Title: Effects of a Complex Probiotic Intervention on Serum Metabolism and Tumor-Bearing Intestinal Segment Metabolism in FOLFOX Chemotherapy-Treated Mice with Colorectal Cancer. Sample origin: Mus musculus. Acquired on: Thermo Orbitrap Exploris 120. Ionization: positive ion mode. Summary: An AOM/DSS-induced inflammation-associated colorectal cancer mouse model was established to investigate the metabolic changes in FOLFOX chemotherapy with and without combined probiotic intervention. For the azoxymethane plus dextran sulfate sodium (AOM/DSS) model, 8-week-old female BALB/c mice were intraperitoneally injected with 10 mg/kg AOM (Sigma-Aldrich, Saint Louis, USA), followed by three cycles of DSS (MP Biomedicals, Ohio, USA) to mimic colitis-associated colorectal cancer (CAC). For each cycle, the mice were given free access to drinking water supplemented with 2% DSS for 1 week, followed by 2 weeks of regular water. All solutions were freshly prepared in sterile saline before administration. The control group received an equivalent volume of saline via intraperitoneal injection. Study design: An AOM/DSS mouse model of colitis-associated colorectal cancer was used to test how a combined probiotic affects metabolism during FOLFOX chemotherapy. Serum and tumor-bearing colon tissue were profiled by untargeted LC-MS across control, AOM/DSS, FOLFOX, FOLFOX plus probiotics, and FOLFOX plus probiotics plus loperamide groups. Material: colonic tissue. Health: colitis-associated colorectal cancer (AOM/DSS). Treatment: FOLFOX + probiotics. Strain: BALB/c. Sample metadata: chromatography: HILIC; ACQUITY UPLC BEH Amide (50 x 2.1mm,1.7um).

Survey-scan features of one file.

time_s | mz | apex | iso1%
3 | 74.096 | 1.6e7 | -
6 | 83.060 | 2.1e6 | -
15 | 680.479 | 8.3e6 | 47
15 | 536.165 | 5.4e6 | 45
15 | 702.213 | 5.3e6 | 62
15 | 663.453 | 4.7e6 | 45
15 | 736.542 | 3.4e6 | 48
15 | 776.232 | 3.3e6 | 71
15 | 610.183 | 2.5e6 | 55
15 | 850.250 | 1.7e6 | 84
15 | 684.202 | 1.2e6 | 67
16 | 408.292 | 1.7e7 | 27
16 | 708.511 | 6.7e6 | 48
16 | 628.194 | 6.2e6 | 58
16 | 429.372 | 5.2e6 | -
16 | 430.378 | 2.8e6 | -
16 | 538.518 | 5.6e7 | 38
16 | 530.347 | 2.3e7 | 35
16 | 536.503 | 2.0e7 | 37
16 | 520.508 | 1.5e7 | 36
16 | 502.316 | 1.1e7 | 31
16 | 564.534 | 5.3e6 | 36
16 | 518.492 | 5.1e6 | 37
16 | 485.289 | 5.1e6 | 32
16 | 418.176 | 4.7e6 | 25
16 | 393.286 | 3.9e6 | 26
16 | 340.230 | 3.1e6 | -
16 | 354.336 | 2.9e6 | -
16 | 510.487 | 2.7e6 | -
16 | 646.613 | 2.6e6 | -
16 | 421.317 | 2.2e6 | -
16 | 579.223 | 2.2e6 | 40
16 | 523.245 | 2.2e6 | -
16 | 648.628 | 1.9e6 | -
16 | 566.550 | 1.9e6 | -
16 | 376.259 | 1.7e6 | -
16 | 399.394 | 1.6e6 | -
16 | 558.378 | 1.3e6 | -
16 | 463.233 | 1.2e6 | -
17 | 884.542 | 7.9e6 | 58
17 | 453.167 | 6.3e6 | 26
17 | 296.258 | 4.6e6 | -
17 | 860.542 | 3.3e6 | 51
17 | 437.193 | 3.0e6 | 26
17 | 298.274 | 3.0e6 | -
17 | 280.263 | 2.6e6 | -
17 | 352.320 | 2.4e6 | -
17 | 888.573 | 2.0e6 | -
17 | 862.556 | 2.0e6 | -
17 | 343.331 | 1.9e6 | -
17 | 556.529 | 1.8e6 | -
17 | 341.316 | 1.5e6 | -
18 | 460.268 | 1.1e8 | 29
18 | 415.211 | 5.8e7 | 26
18 | 432.237 | 5.1e7 | 27
18 | 488.300 | 1.3e7 | 30
18 | 838.558 | 1.1e7 | 50
18 | 836.542 | 7.1e6 | 50
18 | 840.572 | 4.8e6 | 52
18 | 814.557 | 4.7e6 | 47
18 | 272.258 | 3.8e6 | -
18 | 812.542 | 3.6e6 | 48
18 | 842.588 | 2.6e6 | 51
18 | 265.201 | 2.0e6 | -
18 | 385.273 | 1.9e6 | -
18 | 221.174 | 1.9e6 | -
18 | 281.138 | 1.7e6 | -
18 | 119.085 | 1.6e6 | -
18 | 282.227 | 1.3e6 | -
18 | 866.588 | 1.2e6 | -
18 | 790.558 | 1.4e7 | 46
18 | 146.117 | 1.1e7 | -
18 | 792.573 | 8.9e6 | 44
18 | 788.543 | 5.6e6 | 46
18 | 339.289 | 4.4e6 | 22
18 | 337.273 | 3.3e6 | 24
18 | 245.186 | 2.7e6 | -
18 | 816.573 | 2.1e6 | 52
18 | 773.532 | 2.0e6 | 42
18 | 775.547 | 1.6e6 | 50
18 | 795.515 | 1.4e6 | 48
19 | 189.065 | 9.8e7 | 11
19 | 228.195 | 8.5e6 | 14
19 | 251.185 | 5.8e6 | 13
19 | 161.071 | 5.4e6 | -
19 | 132.102 | 2.5e6 | -
19 | 273.167 | 2.4e6 | -
19 | 309.227 | 2.2e6 | -
19 | 114.066 | 2.0e6 | -
19 | 251.139 | 1.5e6 | -
19 | 159.055 | 1.4e6 | -
20 | 74.096 | 1.7e7 | -
20 | 203.081 | 1.7e7 | 11
20 | 221.092 | 5.6e6 | 11
20 | 169.076 | 3.6e6 | -
20 | 237.169 | 3.4e6 | 13
20 | 172.063 | 3.3e6 | -
20 | 259.151 | 1.9e6 | -
20 | 302.207 | 1.7e6 | -
20 | 207.076 | 1.4e6 | -
20 | 295.211 | 1.4e6 | 16
20 | 203.139 | 5.0e6 | -
20 | 255.065 | 3.8e6 | -
20 | 174.078 | 1.8e6 | -
21 | 217.154 | 2.3e6 | 11
22 | 191.081 | 1.9e7 | 11
22 | 189.123 | 4.5e6 | 9
22 | 223.154 | 2.2e6 | 11
22 | 245.136 | 1.2e6 | -
22 | 173.071 | 4.6e6 | 11
22 | 267.134 | 1.5e6 | 12
23 | 104.070 | 4.2e6 | -
23 | 325.248 | 1.7e6 | -
23 | 212.164 | 1.2e6 | 12
24 | 253.118 | 4.1e6 | 13
24 | 358.368 | 3.7e6 | 23
24 | 233.149 | 3.5e6 | 12
24 | 175.086 | 2.3e6 | -
24 | 205.061 | 1.3e6 | 10
24 | 766.559 | 1.1e7 | 44
24 | 330.336 | 4.2e6 | 21
24 | 370.277 | 4.0e6 | 24
24 | 90.055 | 3.4e6 | -
24 | 577.519 | 2.9e6 | 39
24 | 794.590 | 2.6e6 | 46
24 | 771.514 | 2.4e6 | 44
24 | 787.488 | 1.7e6 | 39
24 | 792.574 | 1.7e6 | 50
24 | 764.544 | 1.5e6 | 44
24 | 209.138 | 1.4e6 | -
24 | 134.081 | 1.2e6 | -
25 | 344.261 | 3.0e6 | -
26 | 274.273 | 3.3e8 | 17
26 | 318.300 | 4.7e6 | 19
27 | 175.107 | 2.7e6 | 7
27 | 700.572 | 1.7e6 | 42
28 | 123.055 | 1.2e8 | 6
28 | 74.096 | 1.9e7 | -
28 | 195.122 | 5.5e6 | -
28 | 127.080 | 4.5e6 | -
28 | 240.180 | 3.0e6 | -
28 | 217.104 | 2.6e6 | 8
28 | 83.060 | 3.3e6 | 4
28 | 191.102 | 2.4e6 | -
28 | 151.096 | 1.8e6 | -
28 | 173.078 | 1.4e6 | -
29 | 161.092 | 5.4e6 | -
29 | 363.082 | 5.2e6 | 17
29 | 279.097 | 2.9e6 | 14
29 | 239.149 | 2.3e6 | -
29 | 120.065 | 1.6e6 | -
29 | 284.206 | 1.2e6 | -
29 | 321.131 | 1.1e6 | -
30 | 300.289 | 3.9e6 | 19
30 | 282.279 | 2.2e6 | 18
30 | 111.055 | 1.9e6 | -
31 | 227.175 | 2.1e6 | 10
32 | 187.107 | 1.8e6 | 10
32 | 344.228 | 1.5e6 | -
32 | 250.956 | 1.5e6 | 7
32 | 234.982 | 1.3e6 | -
33 | 147.076 | 4.7e6 | 5
33 | 716.567 | 2.2e6 | 45
33 | 388.254 | 1.7e6 | 18
33 | 86.060 | 1.5e6 | -
34 | 177.087 | 4.1e6 | -
34 | 244.263 | 2.6e6 | 16
34 | 432.280 | 1.6e6 | 19
35 | 102.128 | 6.7e6 | -
35 | 74.096 | 2.2e7 | -
35 | 816.588 | 9.1e6 | 52
35 | 854.568 | 5.3e6 | 57
35 | 298.096 | 4.5e6 | -
35 | 165.051 | 2.0e6 | -
35 | 476.306 | 1.9e6 | 31
36 | 834.598 | 7.7e7 | 51
36 | 766.573 | 6.7e7 | 48
36 | 794.604 | 6.3e7 | 49
36 | 836.613 | 3.9e7 | 47
36 | 832.583 | 3.8e7 | 50
36 | 792.588 | 2.8e7 | 49
36 | 790.573 | 2.1e7 | 49
36 | 774.542 | 2.0e7 | 47
36 | 818.604 | 1.7e7 | 50
36 | 820.619 | 7.3e6 | 47
36 | 860.614 | 7.1e6 | 49
36 | 858.599 | 6.7e6 | 56
36 | 822.635 | 6.0e6 | 57
36 | 864.645 | 5.4e6 | 52
36 | 862.630 | 4.8e6 | 48
36 | 856.582 | 3.7e6 | 50
36 | 85.175 | 3.2e6 | -
36 | 88.290 | 2.8e6 | -
36 | 780.589 | 2.6e6 | 51
36 | 866.660 | 2.5e6 | 43
36 | 764.558 | 2.0e6 | 47
36 | 788.556 | 1.8e6 | -
36 | 92.845 | 1.7e6 | -
36 | 92.510 | 1.6e6 | -
36 | 85.287 | 1.4e6 | -
